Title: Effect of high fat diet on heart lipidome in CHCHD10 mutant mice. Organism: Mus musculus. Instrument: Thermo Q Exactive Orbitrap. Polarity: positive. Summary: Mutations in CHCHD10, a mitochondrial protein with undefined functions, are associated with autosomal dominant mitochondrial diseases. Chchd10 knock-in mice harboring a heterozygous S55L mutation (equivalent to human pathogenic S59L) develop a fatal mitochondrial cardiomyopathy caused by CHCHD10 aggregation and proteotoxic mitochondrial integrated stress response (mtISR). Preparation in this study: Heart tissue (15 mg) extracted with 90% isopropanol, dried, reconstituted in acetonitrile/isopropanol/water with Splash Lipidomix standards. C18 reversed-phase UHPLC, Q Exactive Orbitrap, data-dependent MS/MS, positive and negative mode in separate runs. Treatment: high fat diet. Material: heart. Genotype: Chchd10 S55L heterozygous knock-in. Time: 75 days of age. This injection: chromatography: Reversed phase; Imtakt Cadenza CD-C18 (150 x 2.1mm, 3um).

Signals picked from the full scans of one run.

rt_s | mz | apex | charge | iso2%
337 | 507.2852 | 2.2e5 | 1 | -
338 | 398.3256 | 2.5e6 | 1 | -
338 | 569.3010 | 1.9e6 | 1 | 5
338 | 482.3233 | 1.1e6 | 1 | 6
338 | 530.2864 | 1.1e6 | 1 | 6
339 | 284.3305 | 3.8e6 | 1 | 2
339 | 591.2829 | 4.8e5 | 1 | -
339 | 385.1772 | 2.2e5 | 1 | -
341 | 581.3073 | 2.6e5 | - | -
343 | 592.3365 | 4.7e5 | 1 | -
343 | 562.3491 | 4.4e5 | 1 | -
344 | 478.2922 | 2.8e6 | 1 | -
344 | 500.2739 | 5.8e5 | 1 | -
345 | 339.2888 | 1.0e6 | 1 | -
345 | 596.3702 | 4.1e5 | 1 | -
345 | 533.2844 | 3.3e5 | - | -
345 | 800.5719 | 3.2e5 | 1 | -
345 | 511.3029 | 2.6e5 | 1 | -
346 | 645.3323 | 1.0e6 | 1 | 8
346 | 556.3028 | 3.4e5 | 1 | -
346 | 494.3832 | 2.6e5 | 1 | -
346 | 667.3145 | 2.6e5 | 1 | -
346 | 496.3996 | 2.2e5 | 1 | -
347 | 424.3413 | 4.0e6 | 1 | 4
347 | 485.2869 | 6.4e5 | 1 | -
347 | 313.2731 | 5.3e5 | 1 | -
347 | 467.2764 | 4.9e5 | 1 | -
347 | 508.3392 | 4.1e5 | 1 | 13
349 | 595.3169 | 1.4e6 | 1 | 6
349 | 507.2691 | 4.9e5 | 1 | -
349 | 515.3833 | 4.9e5 | 1 | -
349 | 756.5456 | 4.8e5 | 1 | -
349 | 617.2988 | 3.3e5 | 1 | -
349 | 449.2655 | 2.2e5 | 1 | -
350 | 302.3048 | 1.9e6 | 1 | 2
350 | 284.2943 | 4.3e5 | 1 | -
351 | 598.3493 | 2.2e5 | 1 | -
352 | 712.5192 | 7.8e5 | 1 | 11
353 | 528.3078 | 1.4e6 | 1 | 6
353 | 412.3412 | 4.1e5 | 1 | -
353 | 550.2896 | 3.4e5 | 1 | -
355 | 476.3727 | 1.8e6 | 1 | 6
355 | 668.4930 | 9.8e5 | 1 | 10
355 | 342.3360 | 8.7e5 | 1 | -
356 | 518.3209 | 1.9e6 | 1 | -
356 | 270.3149 | 1.5e6 | 1 | -
356 | 534.2947 | 4.5e5 | 1 | -
357 | 776.5707 | 3.1e5 | 1 | -
357 | 342.2995 | 2.2e5 | - | -
358 | 450.3568 | 2.1e6 | 1 | 4
358 | 319.2237 | 6.6e5 | 1 | -
358 | 297.2418 | 5.9e5 | 1 | -
358 | 279.2313 | 3.2e5 | 1 | -
358 | 475.2963 | 2.5e5 | 1 | -
360 | 624.4668 | 9.3e5 | 1 | 8
360 | 256.2993 | 6.3e5 | 1 | -
360 | 621.3320 | 4.8e5 | 1 | -
360 | 596.3539 | 3.8e5 | 1 | -
360 | 483.2854 | 3.1e5 | 1 | -
361 | 572.3700 | 3.5e6 | 1 | 6
361 | 610.3700 | 6.1e5 | 1 | -
361 | 491.2915 | 5.1e5 | 1 | -
361 | 732.5450 | 4.5e5 | 1 | -
361 | 594.3520 | 2.6e5 | - | -
362 | 368.3515 | 2.0e6 | 1 | 3
362 | 393.2390 | 3.7e5 | 1 | -
362 | 438.3570 | 2.7e5 | 1 | -
362 | 360.3618 | 2.3e5 | 1 | -
363 | 580.4407 | 8.0e5 | 1 | -
363 | 556.3024 | 2.7e5 | 1 | -
366 | 531.4040 | 8.3e5 | 1 | -
366 | 688.5189 | 5.6e5 | 1 | -
366 | 502.3878 | 4.8e5 | - | -
366 | 612.3234 | 4.1e5 | - | -
366 | 629.3138 | 3.9e5 | - | -
366 | 568.3589 | 2.4e5 | - | -
366 | 664.2939 | 2.4e5 | - | -
367 | 560.3102 | 2.6e6 | - | -
368 | 399.3571 | 4.3e5 | - | -
368 | 462.2973 | 3.5e5 | - | -
369 | 1017.6854 | 3.2e6 | 1 | 26
369 | 478.3277 | 2.0e6 | 1 | -
369 | 586.3077 | 1.7e6 | 1 | -
369 | 580.3595 | 1.5e6 | 1 | -
369 | 1039.6668 | 1.5e6 | 1 | -
369 | 638.2778 | 6.4e5 | 1 | -
369 | 536.4147 | 6.0e5 | - | -
369 | 619.2714 | 5.8e5 | - | -
369 | 674.4378 | 3.6e5 | - | -
369 | 524.3364 | 2.4e5 | - | -
370 | 1029.6254 | 1.2e6 | 1 | -
370 | 414.3569 | 9.5e5 | 1 | -
370 | 644.4934 | 8.2e5 | 1 | -
370 | 786.5986 | 7.1e5 | 1 | -
370 | 515.3122 | 7.0e5 | - | -
370 | 1098.6293 | 6.4e5 | 1 | -
370 | 627.4069 | 4.9e5 | - | -
370 | 659.2486 | 4.7e5 | - | -
370 | 598.2637 | 2.4e5 | - | -
370 | 760.5795 | 2.3e5 | - | -
370 | 540.3028 | 2.2e5 | - | -
371 | 603.2977 | 1.3e6 | 1 | -
371 | 580.2916 | 7.6e5 | - | -
371 | 651.4433 | 7.2e5 | - | -
371 | 766.4882 | 6.2e5 | - | -
373 | 492.3886 | 3.5e5 | - | -
373 | 597.2813 | 3.3e5 | - | -
374 | 594.3746 | 2.2e6 | 1 | 5
374 | 600.4664 | 8.7e5 | 1 | -
374 | 530.3230 | 5.9e5 | - | -
374 | 464.3727 | 3.2e5 | - | -
375 | 570.4563 | 4.1e5 | - | -
375 | 647.3471 | 2.7e5 | - | -
376 | 1024.7290 | 5.5e6 | 1 | 20
376 | 1046.7106 | 2.7e6 | 1 | 23
376 | 636.3576 | 9.9e5 | 1 | -
376 | 511.3873 | 8.7e5 | 1 | -
376 | 1023.7243 | 3.3e5 | - | -
377 | 509.3327 | 1.5e6 | - | -
377 | 566.3474 | 8.2e5 | - | -
377 | 1037.7247 | 5.3e5 | - | -
377 | 671.3370 | 5.0e5 | - | -
377 | 1078.7624 | 4.8e5 | - | -
377 | 1095.7440 | 4.7e5 | - | -
378 | 548.3699 | 5.4e6 | 1 | 50
378 | 1079.7703 | 4.4e6 | 1 | 19
378 | 1050.7449 | 3.6e6 | 1 | 26
378 | 1072.7266 | 1.9e6 | 1 | -
378 | 1056.7829 | 1.4e6 | - | -
378 | 527.3854 | 1.2e6 | - | -
378 | 346.3325 | 9.7e5 | 1 | -
378 | 487.3201 | 6.4e5 | - | -
378 | 613.3511 | 6.1e5 | - | -
378 | 550.3499 | 6.0e5 | - | -
378 | 1043.7015 | 5.2e5 | 1 | -
378 | 587.4518 | 3.9e5 | - | -
378 | 504.3436 | 3.1e5 | - | -
378 | 525.3077 | 2.9e5 | - | -
380 | 560.3097 | 2.9e6 | 1 | 8
380 | 485.2885 | 2.0e6 | 1 | -
380 | 286.3096 | 1.1e6 | 1 | -
380 | 619.3665 | 8.8e5 | 1 | -
380 | 570.3523 | 8.4e5 | 1 | -
380 | 509.3012 | 6.3e5 | - | -
380 | 357.2560 | 4.6e5 | - | -
380 | 595.3162 | 4.5e5 | - | -
380 | 652.3311 | 4.3e5 | - | -
380 | 620.3910 | 3.8e5 | - | -
380 | 525.2754 | 3.7e5 | - | -
380 | 730.5298 | 3.1e5 | - | -
380 | 609.3387 | 2.9e5 | - | -
381 | 502.3154 | 1.0e6 | 1 | -
381 | 530.3467 | 9.4e5 | 1 | -
381 | 556.4403 | 8.3e5 | - | -
381 | 629.3147 | 3.9e5 | - | -
381 | 982.6833 | 3.8e5 | - | -
381 | 523.2458 | 3.8e5 | - | -
381 | 1004.6652 | 3.8e5 | - | -
381 | 702.5345 | 2.8e5 | - | -
382 | 463.1299 | 6.1e5 | - | -
382 | 371.1005 | 5.0e5 | 1 | -
382 | 480.1570 | 3.7e5 | 1 | -
382 | 313.2728 | 3.7e5 | - | -
382 | 355.0691 | 2.5e5 | - | -
382 | 507.2697 | 2.3e5 | - | -
382 | 640.3940 | 2.2e5 | - | -
383 | 476.2737 | 2.3e6 | 1 | -
383 | 414.3567 | 8.6e5 | 1 | -
383 | 498.2555 | 6.7e5 | - | -
383 | 445.1194 | 4.8e5 | 1 | -
383 | 436.2808 | 3.8e5 | - | -
383 | 341.1079 | 3.4e5 | - | -
383 | 492.2476 | 2.9e5 | - | -
383 | 608.3900 | 2.7e5 | 1 | -
383 | 508.1879 | 2.2e5 | 1 | -
384 | 496.3984 | 2.2e6 | 1 | -
384 | 472.4000 | 6.2e5 | 1 | -
384 | 558.3168 | 2.4e5 | - | -
385 | 512.4150 | 8.2e5 | 1 | -
385 | 621.3316 | 4.1e5 | - | -
387 | 392.3125 | 1.1e6 | 1 | -
387 | 686.5029 | 3.0e5 | - | -
388 | 408.2864 | 7.4e5 | 1 | -
388 | 638.4379 | 3.5e5 | 1 | -
388 | 564.3653 | 3.4e5 | 1 | -
388 | 940.6354 | 3.3e5 | 1 | -
388 | 354.3359 | 2.4e5 | - | -
389 | 666.4324 | 1.2e6 | 1 | 10
389 | 415.3883 | 7.4e5 | 1 | -
389 | 688.4140 | 3.6e5 | 1 | -
389 | 513.3346 | 2.8e5 | 1 | -
390 | 973.6954 | 4.1e6 | 1 | 16
390 | 478.3884 | 2.6e6 | 1 | 7
390 | 995.6774 | 2.3e6 | 1 | 14
390 | 531.3153 | 2.2e6 | 1 | 4
390 | 540.3651 | 2.1e6 | 1 | 7
390 | 538.3491 | 1.2e6 | 1 | -
390 | 469.3410 | 1.2e6 | 1 | -
390 | 346.3325 | 1.1e6 | 1 | -
390 | 1017.6589 | 9.7e5 | 1 | 17
